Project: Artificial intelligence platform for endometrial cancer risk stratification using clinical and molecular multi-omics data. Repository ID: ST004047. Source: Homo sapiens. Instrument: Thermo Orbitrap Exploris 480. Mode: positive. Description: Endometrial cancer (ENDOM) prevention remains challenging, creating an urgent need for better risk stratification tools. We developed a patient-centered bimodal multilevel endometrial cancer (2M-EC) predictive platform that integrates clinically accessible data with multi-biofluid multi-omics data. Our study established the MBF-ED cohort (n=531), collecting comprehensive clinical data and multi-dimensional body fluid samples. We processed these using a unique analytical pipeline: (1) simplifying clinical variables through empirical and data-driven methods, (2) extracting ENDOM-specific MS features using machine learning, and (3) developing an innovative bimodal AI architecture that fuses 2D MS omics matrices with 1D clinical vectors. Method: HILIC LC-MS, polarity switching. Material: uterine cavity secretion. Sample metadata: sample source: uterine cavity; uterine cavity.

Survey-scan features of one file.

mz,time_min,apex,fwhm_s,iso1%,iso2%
876.109,5.27,1.7e6,6,-,-
793.456,5.27,1.3e6,5,56,-
127.021,5.27,1.1e6,7,-,-
268.104,5.27,9.7e5,11,-,-
952.677,5.27,8.1e5,4,69,-
878.106,5.27,6.5e5,5,-,-
126.028,5.27,6.4e5,9,-,-
126.029,5.27,6.4e5,5,-,-
996.705,5.27,6.0e5,5,-,-
649.451,5.27,5.5e5,4,-,-
841.527,5.27,5.2e5,5,-,-
813.602,5.27,5.1e5,5,71,-
1143.166,5.27,4.7e5,6,-,-
732.546,5.28,5.6e6,3,37,10
776.572,5.28,5.1e6,3,33,11
512.415,5.28,4.2e6,3,36,-
820.599,5.28,3.0e6,3,49,17
716.552,5.28,2.7e6,3,33,12
672.526,5.28,2.6e6,3,47,-
628.499,5.28,2.6e6,3,31,-
864.625,5.28,2.3e6,3,47,-
760.579,5.28,2.2e6,3,44,-
584.473,5.28,2.2e6,3,46,-
468.389,5.28,2.1e6,4,26,-
577.370,5.28,1.9e6,3,28,-
621.397,5.28,1.6e6,3,33,-
804.604,5.28,1.6e6,3,48,-
540.447,5.28,1.5e6,3,34,-
1001.124,5.28,1.4e6,6,42,38
848.630,5.28,1.3e6,4,51,-
438.235,5.28,1.3e6,5,25,-
908.651,5.28,1.3e6,3,68,-
665.423,5.28,1.3e6,3,47,-
533.345,5.28,1.2e6,3,29,-
709.449,5.28,1.2e6,3,42,-
383.138,5.28,1.2e6,7,17,-
496.340,5.28,1.2e6,3,-,-
473.344,5.28,1.1e6,4,-,-
424.363,5.28,9.8e5,3,-,-
758.569,5.28,9.7e5,5,39,-
517.371,5.28,9.6e5,7,26,-
394.245,5.28,9.4e5,5,-,-
892.657,5.28,9.4e5,5,37,-
782.569,5.28,9.4e5,4,68,-
496.421,5.28,9.1e5,3,-,-
753.475,5.28,8.7e5,3,-,-
1023.106,5.28,8.6e5,8,51,47
797.502,5.28,8.3e5,4,-,-
605.426,5.28,8.2e5,4,34,-
407.336,5.28,8.1e5,7,-,-
114.055,5.28,7.5e5,15,-,-
451.362,5.28,7.4e5,3,-,-
495.389,5.28,7.3e5,7,-,-
489.319,5.28,7.3e5,7,33,-
429.318,5.28,7.2e5,5,-,-
363.310,5.28,6.7e5,6,-,-
524.371,5.28,5.8e5,4,-,-
539.415,5.28,5.8e5,5,-,-
339.148,5.28,5.6e5,7,-,-
789.050,5.28,5.4e5,8,29,-
936.682,5.28,5.3e5,4,-,-
550.790,5.28,5.2e5,4,-,-
949.608,5.28,5.1e5,7,70,42
806.569,5.28,5.0e5,3,-,-
693.477,5.28,4.9e5,11,-,-
112.087,5.29,2.6e6,11,-,-
613.294,5.29,9.7e5,5,30,-
148.097,5.29,7.1e5,11,-,-
95.060,5.29,4.9e5,6,-,-
523.048,5.30,2.1e6,11,16,-
240.134,5.30,7.3e5,10,-,-
700.397,5.30,6.4e5,3,39,-
273.019,5.30,5.3e5,10,-,-
121.065,5.30,5.1e5,6,-,-
520.248,5.30,4.7e5,3,61,-
147.044,5.31,4.1e6,7,12,-
319.140,5.31,3.5e6,5,18,-
183.085,5.31,3.0e6,7,-,-
91.054,5.31,2.3e6,7,9,-
340.198,5.31,1.9e6,5,19,-
95.049,5.31,1.5e6,3,-,-
137.079,5.31,1.3e6,6,-,-
141.066,5.31,1.3e6,8,-,-
398.033,5.31,1.2e6,11,-,-
228.134,5.31,1.2e6,14,-,-
198.087,5.31,6.5e5,8,-,-
824.462,5.31,5.1e5,4,45,-
216.027,5.32,5.5e5,7,-,-
175.119,5.33,2.1e6,13,-,-
138.055,5.33,1.7e6,7,-,-
284.101,5.33,8.7e5,7,-,-
879.476,5.33,8.4e5,5,41,-
588.335,5.33,6.2e5,5,36,-
254.112,5.33,5.6e5,4,-,-
157.097,5.33,4.8e5,13,-,-
73.084,5.34,5.1e6,7,-,-
119.049,5.34,4.2e6,7,10,-
70.065,5.34,3.0e6,12,-,-
610.317,5.34,1.3e6,5,24,-
795.059,5.34,1.3e6,7,26,28
